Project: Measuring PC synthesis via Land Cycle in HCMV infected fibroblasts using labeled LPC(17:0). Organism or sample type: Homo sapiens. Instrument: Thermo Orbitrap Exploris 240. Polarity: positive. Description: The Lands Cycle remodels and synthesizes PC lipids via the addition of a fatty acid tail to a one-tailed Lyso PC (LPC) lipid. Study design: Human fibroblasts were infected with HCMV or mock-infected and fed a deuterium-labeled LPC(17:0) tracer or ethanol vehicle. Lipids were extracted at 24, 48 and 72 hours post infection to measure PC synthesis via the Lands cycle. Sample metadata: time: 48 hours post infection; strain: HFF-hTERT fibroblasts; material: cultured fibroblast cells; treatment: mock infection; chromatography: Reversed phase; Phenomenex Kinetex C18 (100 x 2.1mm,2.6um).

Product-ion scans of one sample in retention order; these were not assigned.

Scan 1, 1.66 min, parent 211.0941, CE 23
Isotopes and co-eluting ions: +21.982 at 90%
strong (>30%): 211.0941
medium (5-30%): 193.1228
weak (<5%): 53.0396 65.0246 152.9037 193.0842

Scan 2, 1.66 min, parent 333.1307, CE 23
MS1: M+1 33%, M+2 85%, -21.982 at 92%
strong (>30%): 333.1308
weak (<5%): 85.8837 148.8664 197.9026

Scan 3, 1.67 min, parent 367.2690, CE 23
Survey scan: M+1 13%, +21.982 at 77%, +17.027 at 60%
strong (>30%): 160.0432 228.9724
medium (5-30%): 66.0936 153.0352 266.1089

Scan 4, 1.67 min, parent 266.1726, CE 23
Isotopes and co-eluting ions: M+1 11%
strong (>30%): 266.1725
weak (<5%): 63.0161 80.8860 120.1315 203.1737 261.2760

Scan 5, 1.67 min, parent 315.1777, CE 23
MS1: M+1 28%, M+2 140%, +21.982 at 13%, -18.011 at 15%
strong (>30%): 315.1775
weak (<5%): 114.8577 224.2217

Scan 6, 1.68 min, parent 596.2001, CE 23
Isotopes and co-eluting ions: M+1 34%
strong (>30%): 596.1995

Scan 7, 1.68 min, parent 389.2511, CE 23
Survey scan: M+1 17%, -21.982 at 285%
strong (>30%): 389.2507
weak (<5%): 51.0330 135.9604 223.7831 265.7131 311.1361

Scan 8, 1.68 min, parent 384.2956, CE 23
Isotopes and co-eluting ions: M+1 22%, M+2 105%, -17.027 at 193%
strong (>30%): 56.9315 59.9634 66.9297 69.1032 82.9772 317.0773

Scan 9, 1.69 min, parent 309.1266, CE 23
strong (>30%): 309.1286
medium (5-30%): 174.0583
weak (<5%): 55.9778 78.0462 84.9619 117.8411 253.9658 307.1187

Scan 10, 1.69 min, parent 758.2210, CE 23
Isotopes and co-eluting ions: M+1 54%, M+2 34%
strong (>30%): 281.0510 299.0614 355.0705 359.0283 415.0373 429.0883 503.1070
medium (5-30%): 86.9030 149.0453 167.0556 202.0894 221.0842 228.9683 239.0949 278.1128 285.1992 295.1032 341.0179 368.8495 418.4037 476.3378 563.0712

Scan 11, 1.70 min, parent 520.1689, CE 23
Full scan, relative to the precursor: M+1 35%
strong (>30%): 520.1684
weak (<5%): 121.0519 231.8984 440.3604 490.2679

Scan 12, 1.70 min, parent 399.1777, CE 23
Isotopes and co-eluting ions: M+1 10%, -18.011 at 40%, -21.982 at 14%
strong (>30%): 399.1772
weak (<5%): 171.2227 175.1805 217.9023

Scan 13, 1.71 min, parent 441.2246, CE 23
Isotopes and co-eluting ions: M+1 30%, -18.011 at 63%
strong (>30%): 441.2242
weak (<5%): 98.1355 120.0311 253.0802 306.2991 387.1121 410.7181

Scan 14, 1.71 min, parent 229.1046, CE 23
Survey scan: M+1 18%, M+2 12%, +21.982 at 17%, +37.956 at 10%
strong (>30%): 229.1046
weak (<5%): 96.0852

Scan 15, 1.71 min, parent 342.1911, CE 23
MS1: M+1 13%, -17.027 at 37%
strong (>30%): 81.9544 218.1123 238.0396

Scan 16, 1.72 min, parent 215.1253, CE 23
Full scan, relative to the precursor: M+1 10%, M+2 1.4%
strong (>30%): 215.1251

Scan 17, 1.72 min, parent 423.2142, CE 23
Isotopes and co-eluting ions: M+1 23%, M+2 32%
strong (>30%): 423.2138
weak (<5%): 52.0131 60.0570 64.0221 98.1036 226.1226 243.0440 321.1425

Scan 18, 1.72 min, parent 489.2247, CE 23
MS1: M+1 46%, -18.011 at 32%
strong (>30%): 489.2238
weak (<5%): 63.0302 121.8481 221.2369 254.8246 256.8214 257.0515 322.0504

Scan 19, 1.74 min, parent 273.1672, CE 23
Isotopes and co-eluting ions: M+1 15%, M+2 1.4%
strong (>30%): 273.1669

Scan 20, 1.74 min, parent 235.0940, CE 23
strong (>30%): 235.0942
weak (<5%): 217.1590

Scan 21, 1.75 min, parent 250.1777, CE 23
strong (>30%): 250.1774
weak (<5%): 86.9862 161.9911

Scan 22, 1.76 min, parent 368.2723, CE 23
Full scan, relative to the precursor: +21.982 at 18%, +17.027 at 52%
strong (>30%): 71.0641 75.9885 147.1476 228.9638 301.7802 363.3607

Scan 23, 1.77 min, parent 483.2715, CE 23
strong (>30%): 483.2717
weak (<5%): 71.0799 93.4453 100.6189 110.3427 118.3706 120.5488 142.6461 163.4949 224.3509 425.3403

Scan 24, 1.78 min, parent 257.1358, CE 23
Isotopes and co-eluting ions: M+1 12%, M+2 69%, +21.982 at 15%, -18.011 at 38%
strong (>30%): 257.1360
weak (<5%): 52.0513 54.9652 80.9479 81.9986 92.0650

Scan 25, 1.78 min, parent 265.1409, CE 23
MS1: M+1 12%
strong (>30%): 265.1410
weak (<5%): 69.0362 209.1282 247.1689

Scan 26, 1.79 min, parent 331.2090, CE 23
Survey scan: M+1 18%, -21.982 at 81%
strong (>30%): 331.2091
weak (<5%): 50.0674 109.1118 138.1177 253.0122 253.1304 270.1788 273.2750

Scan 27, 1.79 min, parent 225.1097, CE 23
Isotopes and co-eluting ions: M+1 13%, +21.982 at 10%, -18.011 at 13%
strong (>30%): 225.1100
weak (<5%): 50.0673 193.0837

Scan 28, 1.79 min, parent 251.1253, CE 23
strong (>30%): 251.1254
medium (5-30%): 135.0803
weak (<5%): 124.8308 145.1179 168.9885 187.1816 228.9680

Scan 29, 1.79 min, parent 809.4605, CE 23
strong (>30%): 430.6974 432.6939 434.6893 457.7137 459.7114 488.6519 490.6528 548.6091 575.6265
medium (5-30%): 125.9124 146.0065 149.8832 220.2467 256.8203 311.1583 329.9215 372.7393 374.7360 399.7587 515.6756 550.6072 573.6287 575.0248 606.5743

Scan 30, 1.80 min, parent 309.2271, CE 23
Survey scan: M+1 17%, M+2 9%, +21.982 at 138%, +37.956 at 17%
strong (>30%): 174.0581 263.1206
medium (5-30%): 51.0116 78.9543 107.1143 186.0327 216.9550 228.9703

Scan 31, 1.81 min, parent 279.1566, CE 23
strong (>30%): 279.0928 279.1199 279.1564
medium (5-30%): 279.1927

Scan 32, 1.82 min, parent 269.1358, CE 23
strong (>30%): 269.1357
medium (5-30%): 203.0850
weak (<5%): 66.9941 85.9430 132.0656 233.8792

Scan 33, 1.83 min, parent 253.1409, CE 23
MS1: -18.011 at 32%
strong (>30%): 253.1412
weak (<5%): 122.8855 132.9453 161.9641 189.8410 235.1108

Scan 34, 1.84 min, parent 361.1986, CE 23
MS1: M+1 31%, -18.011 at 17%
strong (>30%): 361.1990
weak (<5%): 143.9251 174.1243 191.0497 197.1246 303.1719

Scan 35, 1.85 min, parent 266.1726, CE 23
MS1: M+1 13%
strong (>30%): 266.1725

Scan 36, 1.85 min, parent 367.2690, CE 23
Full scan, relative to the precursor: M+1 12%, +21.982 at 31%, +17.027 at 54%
strong (>30%): 50.9416 52.0228 115.9156 160.0425 335.1057

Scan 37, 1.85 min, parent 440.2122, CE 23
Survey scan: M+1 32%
strong (>30%): 440.2118
weak (<5%): 269.2697 277.8246 415.6628

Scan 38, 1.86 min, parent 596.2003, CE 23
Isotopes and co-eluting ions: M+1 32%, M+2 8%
strong (>30%): 596.1996

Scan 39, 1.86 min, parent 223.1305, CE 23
strong (>30%): 223.1312
medium (5-30%): 205.1584
weak (<5%): 50.9375 83.9407

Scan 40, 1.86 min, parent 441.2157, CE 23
strong (>30%): 441.2204
weak (<5%): 138.1168 198.1985 246.7534 424.4556
